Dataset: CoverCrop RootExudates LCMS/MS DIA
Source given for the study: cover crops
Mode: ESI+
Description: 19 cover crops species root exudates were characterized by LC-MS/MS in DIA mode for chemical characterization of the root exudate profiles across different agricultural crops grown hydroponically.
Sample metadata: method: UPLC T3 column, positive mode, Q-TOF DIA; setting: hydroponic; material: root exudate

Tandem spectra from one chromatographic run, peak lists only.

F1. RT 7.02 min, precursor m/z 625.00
{"peakList": [[149.024,0.74],[207.066,1.00],[265.108,0.67],[353.230,0.54],[413.123,0.43],[425.158,0.33],[485.240,0.38],[488.259,0.75],[488.761,0.37],[579.372,0.35]]}

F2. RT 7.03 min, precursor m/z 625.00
{"peakList": [[149.024,0.48],[207.066,0.62],[265.108,0.39],[270.243,0.34],[353.230,0.32],[413.124,0.26],[485.240,0.30],[488.259,1.00],[488.761,0.46],[511.156,0.26]]}

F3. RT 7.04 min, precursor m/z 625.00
{"peakList": [[116.071,0.40],[149.023,0.36],[207.066,0.47],[265.107,0.26],[270.243,0.57],[330.264,0.27],[353.230,0.22],[413.123,0.22],[488.259,1.00],[488.761,0.47]]}

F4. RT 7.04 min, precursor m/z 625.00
{"peakList": [[116.071,0.67],[149.024,0.41],[207.066,0.56],[265.108,0.31],[270.243,0.98],[330.264,0.45],[353.230,0.24],[413.123,0.32],[488.259,1.00],[488.762,0.44]]}

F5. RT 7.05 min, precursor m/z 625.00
{"peakList": [[116.071,0.66],[149.024,0.41],[207.066,0.60],[265.107,0.32],[270.243,1.00],[309.132,0.23],[330.265,0.49],[413.124,0.36],[488.259,0.66],[488.761,0.30]]}

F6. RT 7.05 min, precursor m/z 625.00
{"peakList": [[116.071,0.66],[149.024,0.52],[207.066,0.75],[240.233,0.34],[265.108,0.47],[270.243,1.00],[330.264,0.50],[353.230,0.27],[413.123,0.45],[488.258,0.45]]}

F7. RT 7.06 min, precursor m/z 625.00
{"peakList": [[116.071,0.23],[149.024,0.32],[207.066,0.43],[240.233,1.00],[265.108,0.32],[270.243,0.37],[330.264,0.18],[353.230,0.17],[413.124,0.22],[429.189,0.17]]}

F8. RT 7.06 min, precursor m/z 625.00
{"peakList": [[149.024,0.10],[207.066,0.15],[240.233,1.00],[241.236,0.16],[265.107,0.13],[270.241,0.07],[353.173,0.08],[423.289,0.10],[445.270,0.14],[611.174,0.08]]}

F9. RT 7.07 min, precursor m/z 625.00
{"peakList": [[149.024,0.10],[207.066,0.14],[240.233,1.00],[241.235,0.11],[265.108,0.14],[353.173,0.08],[378.280,0.08],[423.289,0.15],[445.271,0.20],[611.175,0.09]]}

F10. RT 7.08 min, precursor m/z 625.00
{"peakList": [[149.024,0.06],[207.066,0.09],[240.233,1.00],[241.237,0.11],[265.108,0.11],[378.280,0.06],[423.290,0.09],[445.271,0.12],[511.158,0.07],[611.174,0.06]]}

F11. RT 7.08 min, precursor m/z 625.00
{"peakList": [[149.024,0.06],[207.066,0.08],[240.233,1.00],[241.236,0.14],[265.108,0.12],[423.289,0.06],[445.271,0.08],[510.272,0.08],[511.158,0.10],[611.174,0.04]]}

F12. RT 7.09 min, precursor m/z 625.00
{"peakList": [[149.024,0.09],[207.066,0.13],[240.233,1.00],[241.236,0.18],[265.108,0.19],[445.270,0.07],[509.142,0.10],[510.272,0.21],[510.774,0.10],[511.157,0.17]]}

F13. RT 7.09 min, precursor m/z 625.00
{"peakList": [[149.024,0.14],[207.066,0.19],[240.233,1.00],[241.236,0.17],[265.107,0.28],[509.142,0.23],[510.272,0.36],[510.774,0.18],[511.157,0.24],[611.174,0.08]]}

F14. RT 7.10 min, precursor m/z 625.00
{"peakList": [[149.024,0.27],[207.065,0.31],[240.233,1.00],[241.236,0.16],[265.108,0.47],[309.132,0.25],[509.142,0.55],[510.272,0.57],[510.774,0.28],[511.157,0.34]]}

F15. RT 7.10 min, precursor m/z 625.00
{"peakList": [[149.024,0.48],[207.066,0.53],[240.233,0.79],[265.108,0.77],[309.132,0.63],[509.142,1.00],[510.272,0.58],[510.774,0.30],[511.157,0.44],[611.174,0.26]]}

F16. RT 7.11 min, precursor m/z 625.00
{"peakList": [[149.024,0.52],[207.066,0.61],[240.233,0.41],[265.108,0.78],[309.132,0.92],[509.143,1.00],[510.272,0.36],[511.158,0.42],[560.248,0.31],[611.175,0.29]]}

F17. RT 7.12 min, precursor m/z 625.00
{"peakList": [[91.055,0.23],[149.024,0.56],[207.066,0.69],[265.108,0.83],[309.131,1.00],[339.157,0.39],[509.143,0.76],[511.158,0.50],[560.248,0.35],[611.174,0.28]]}

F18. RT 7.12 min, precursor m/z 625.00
{"peakList": [[149.023,0.64],[207.065,0.79],[265.108,1.00],[309.131,0.86],[339.157,0.60],[509.142,0.59],[511.157,0.77],[560.247,0.40],[611.173,0.28],[623.397,0.26]]}

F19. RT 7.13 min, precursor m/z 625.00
{"peakList": [[149.024,0.61],[207.066,0.82],[265.107,1.00],[309.131,0.50],[339.157,0.56],[509.142,0.46],[511.157,0.87],[532.286,0.23],[560.247,0.35],[623.397,0.23]]}

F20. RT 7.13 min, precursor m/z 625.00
{"peakList": [[149.024,0.59],[207.066,0.80],[265.107,1.00],[311.147,0.26],[339.157,0.40],[509.142,0.48],[511.157,0.89],[532.285,0.61],[532.787,0.29],[560.248,0.33]]}

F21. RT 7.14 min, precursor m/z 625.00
{"peakList": [[149.023,0.41],[207.065,0.54],[265.107,0.63],[311.147,0.36],[509.142,0.34],[511.157,0.50],[529.266,0.25],[532.284,1.00],[532.786,0.49],[560.247,0.20]]}

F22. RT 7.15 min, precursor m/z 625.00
{"peakList": [[149.023,0.38],[207.065,0.53],[265.107,0.61],[311.147,0.43],[509.142,0.29],[511.156,0.41],[529.266,0.23],[532.284,1.00],[532.786,0.53],[533.287,0.18]]}

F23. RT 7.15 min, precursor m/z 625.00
{"peakList": [[149.024,0.50],[207.065,0.71],[265.107,0.80],[311.147,0.53],[425.158,0.23],[509.142,0.28],[511.157,0.47],[532.284,1.00],[532.787,0.52],[569.199,0.35]]}

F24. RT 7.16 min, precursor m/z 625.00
{"peakList": [[149.024,0.63],[207.065,0.90],[265.107,1.00],[311.147,0.49],[511.157,0.57],[519.185,0.30],[532.285,0.72],[532.786,0.36],[569.199,0.65],[573.288,0.33]]}

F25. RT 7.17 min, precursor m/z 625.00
{"peakList": [[149.023,0.62],[207.066,0.94],[265.107,1.00],[286.253,0.27],[311.148,0.36],[511.158,0.60],[519.184,0.34],[532.284,0.31],[569.198,0.67],[573.288,0.32]]}

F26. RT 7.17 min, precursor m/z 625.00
{"peakList": [[149.024,0.69],[207.065,0.96],[229.047,0.31],[265.107,1.00],[286.254,0.27],[311.147,0.33],[339.157,0.30],[511.158,0.65],[519.184,0.45],[569.199,0.58]]}

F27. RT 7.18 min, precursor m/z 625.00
{"peakList": [[149.023,0.70],[207.065,1.00],[229.048,0.40],[265.107,0.96],[311.147,0.44],[353.158,0.38],[511.157,0.56],[519.184,0.49],[554.299,0.32],[569.199,0.39]]}

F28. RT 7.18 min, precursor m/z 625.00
{"peakList": [[149.023,0.71],[207.065,1.00],[265.107,0.83],[311.147,0.58],[353.157,0.59],[511.157,0.45],[519.184,0.50],[553.132,0.53],[554.298,0.80],[554.800,0.45]]}

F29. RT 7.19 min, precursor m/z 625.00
{"peakList": [[149.024,0.52],[207.066,0.69],[214.253,0.43],[265.107,0.50],[311.147,0.47],[353.158,0.52],[519.184,0.35],[553.132,0.52],[554.298,1.00],[554.800,0.54]]}

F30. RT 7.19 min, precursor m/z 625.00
{"peakList": [[149.024,0.40],[207.066,0.54],[214.253,0.75],[265.108,0.37],[311.147,0.35],[353.158,0.41],[519.184,0.32],[553.131,0.47],[554.298,1.00],[554.800,0.54]]}

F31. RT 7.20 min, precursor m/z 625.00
{"peakList": [[149.023,0.35],[207.066,0.46],[214.253,1.00],[265.107,0.30],[311.147,0.24],[353.158,0.27],[519.184,0.29],[553.132,0.41],[554.298,0.77],[554.799,0.41]]}

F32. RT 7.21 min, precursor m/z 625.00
{"peakList": [[149.024,0.31],[207.066,0.41],[214.253,1.00],[229.048,0.17],[265.108,0.27],[511.158,0.18],[519.184,0.31],[553.132,0.32],[554.299,0.46],[554.800,0.25]]}

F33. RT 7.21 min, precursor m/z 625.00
{"peakList": [[149.024,0.38],[207.066,0.47],[214.254,1.00],[229.048,0.18],[265.108,0.32],[511.157,0.32],[513.268,0.33],[519.184,0.39],[553.132,0.33],[554.298,0.30]]}

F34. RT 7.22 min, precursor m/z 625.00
{"peakList": [[149.023,0.54],[207.065,0.68],[214.253,1.00],[229.048,0.25],[265.107,0.45],[286.253,0.23],[511.157,0.63],[513.267,0.88],[519.184,0.62],[553.132,0.45]]}

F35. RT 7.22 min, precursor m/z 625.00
{"peakList": [[149.023,0.45],[207.066,0.55],[214.253,0.48],[229.048,0.20],[265.108,0.40],[511.157,0.60],[513.267,1.00],[514.271,0.24],[519.184,0.50],[553.132,0.32]]}

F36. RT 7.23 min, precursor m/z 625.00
{"peakList": [[149.024,0.46],[207.066,0.63],[214.253,0.27],[265.107,0.43],[511.157,0.61],[513.267,1.00],[519.184,0.55],[553.132,0.28],[573.289,0.24],[576.310,0.36]]}

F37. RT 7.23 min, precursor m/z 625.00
{"peakList": [[149.024,0.57],[207.066,0.74],[265.107,0.53],[511.158,0.57],[511.267,0.29],[513.267,0.85],[519.184,0.67],[573.289,0.47],[576.310,1.00],[576.813,0.58]]}

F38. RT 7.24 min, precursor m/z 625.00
{"peakList": [[149.024,0.34],[207.066,0.44],[265.108,0.35],[511.268,0.34],[513.267,0.30],[519.184,0.42],[569.200,0.27],[573.290,0.40],[576.311,1.00],[576.813,0.55]]}

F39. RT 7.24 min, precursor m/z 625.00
{"peakList": [[149.024,0.31],[207.066,0.41],[265.108,0.36],[511.267,0.40],[519.184,0.37],[569.200,0.31],[573.291,0.36],[576.311,1.00],[576.813,0.52],[609.158,0.33]]}

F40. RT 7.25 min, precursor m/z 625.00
{"peakList": [[149.024,0.40],[207.066,0.50],[265.108,0.49],[299.187,0.40],[511.267,0.56],[519.183,0.49],[569.199,0.49],[576.311,1.00],[576.813,0.53],[609.158,0.59]]}

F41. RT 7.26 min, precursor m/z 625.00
{"peakList": [[149.024,0.63],[207.066,0.80],[265.108,0.83],[299.188,0.50],[511.267,0.66],[519.184,0.69],[569.199,1.00],[576.310,0.89],[609.158,0.94],[617.314,0.51]]}

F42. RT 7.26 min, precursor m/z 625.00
{"peakList": [[149.024,0.51],[207.066,0.64],[228.269,0.51],[265.108,0.67],[511.158,0.38],[519.185,0.43],[569.201,1.00],[570.204,0.29],[576.311,0.29],[609.159,0.56]]}

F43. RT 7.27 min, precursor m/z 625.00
{"peakList": [[149.023,0.47],[207.066,0.58],[228.269,0.45],[242.285,0.33],[265.108,0.56],[511.158,0.66],[519.184,0.29],[569.200,1.00],[569.258,0.31],[609.158,0.43]]}

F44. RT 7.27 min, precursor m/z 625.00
{"peakList": [[149.024,0.54],[207.066,0.63],[228.269,0.34],[242.285,0.57],[265.108,0.60],[511.158,1.00],[569.200,0.96],[569.258,0.41],[598.324,0.33],[609.158,0.42]]}

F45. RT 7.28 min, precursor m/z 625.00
{"peakList": [[149.024,0.44],[207.066,0.52],[242.285,0.56],[265.108,0.44],[511.158,1.00],[569.201,0.72],[598.325,0.53],[598.826,0.31],[609.158,0.31],[617.314,0.29]]}

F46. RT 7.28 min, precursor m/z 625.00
{"peakList": [[149.023,0.43],[207.066,0.50],[242.285,0.48],[265.108,0.40],[465.282,0.32],[511.158,1.00],[569.201,0.59],[598.324,0.75],[598.826,0.44],[617.314,0.36]]}

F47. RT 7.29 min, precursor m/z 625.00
{"peakList": [[149.024,0.43],[207.066,0.50],[265.108,0.37],[465.282,0.40],[495.126,0.40],[505.335,0.40],[511.158,1.00],[569.200,0.57],[598.324,0.73],[598.826,0.42]]}

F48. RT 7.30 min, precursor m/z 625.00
{"peakList": [[149.023,0.46],[207.066,0.52],[265.107,0.39],[465.283,0.45],[495.126,0.57],[505.334,0.59],[511.158,1.00],[569.199,0.69],[598.324,0.59],[598.826,0.33]]}

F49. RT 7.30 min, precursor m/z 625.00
{"peakList": [[149.024,0.49],[207.066,0.57],[265.107,0.47],[431.261,0.34],[465.283,0.34],[495.127,0.63],[505.335,0.93],[511.157,0.94],[569.200,1.00],[598.324,0.34]]}

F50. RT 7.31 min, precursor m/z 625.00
{"peakList": [[149.024,0.41],[207.066,0.48],[265.108,0.42],[431.261,0.31],[495.126,0.39],[505.335,0.97],[506.338,0.24],[511.158,0.65],[569.200,1.00],[570.203,0.28]]}

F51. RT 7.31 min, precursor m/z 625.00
{"peakList": [[149.024,0.32],[207.066,0.40],[265.108,0.39],[431.261,0.30],[495.128,0.20],[505.335,0.99],[506.338,0.23],[511.158,0.43],[569.200,1.00],[570.204,0.28]]}

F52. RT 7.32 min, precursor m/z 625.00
{"peakList": [[149.023,0.26],[207.066,0.35],[265.107,0.35],[431.261,0.27],[505.335,1.00],[506.338,0.24],[511.157,0.29],[561.266,0.20],[569.199,0.90],[570.203,0.26]]}

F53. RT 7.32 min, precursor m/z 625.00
{"peakList": [[149.023,0.24],[207.066,0.30],[265.108,0.31],[431.261,0.24],[505.335,1.00],[506.339,0.24],[561.266,0.23],[569.200,0.87],[570.203,0.24],[620.337,0.27]]}

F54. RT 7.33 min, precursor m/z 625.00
{"peakList": [[149.024,0.22],[207.065,0.27],[265.107,0.28],[431.261,0.22],[505.334,1.00],[506.338,0.25],[569.199,0.91],[570.203,0.27],[617.316,0.22],[620.337,0.29]]}

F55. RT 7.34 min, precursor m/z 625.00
{"peakList": [[149.024,0.21],[207.066,0.27],[265.108,0.28],[431.261,0.17],[505.335,0.96],[506.338,0.24],[511.158,0.17],[569.200,1.00],[570.203,0.28],[620.337,0.21]]}

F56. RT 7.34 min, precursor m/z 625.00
{"peakList": [[149.024,0.19],[207.066,0.25],[265.107,0.26],[431.261,0.12],[505.335,0.90],[506.338,0.22],[511.157,0.16],[560.247,0.17],[569.199,1.00],[570.203,0.29]]}

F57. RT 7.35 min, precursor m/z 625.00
{"peakList": [[149.024,0.19],[207.066,0.24],[265.107,0.25],[505.334,0.97],[506.338,0.23],[511.158,0.22],[560.247,0.16],[561.259,0.10],[569.199,1.00],[570.203,0.28]]}

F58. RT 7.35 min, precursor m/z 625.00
{"peakList": [[149.024,0.22],[207.066,0.27],[265.108,0.27],[505.335,1.00],[506.339,0.25],[511.158,0.44],[512.161,0.11],[560.248,0.15],[569.200,0.91],[570.203,0.27]]}

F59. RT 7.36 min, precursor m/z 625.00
{"peakList": [[149.024,0.25],[207.065,0.31],[265.107,0.33],[436.210,0.15],[505.334,1.00],[506.338,0.24],[511.157,0.92],[512.161,0.24],[569.199,0.76],[570.202,0.21]]}

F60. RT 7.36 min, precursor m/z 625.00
{"peakList": [[149.024,0.22],[189.055,0.15],[207.066,0.27],[265.108,0.27],[355.082,0.18],[505.335,0.67],[506.338,0.16],[511.158,1.00],[512.161,0.27],[569.200,0.44]]}
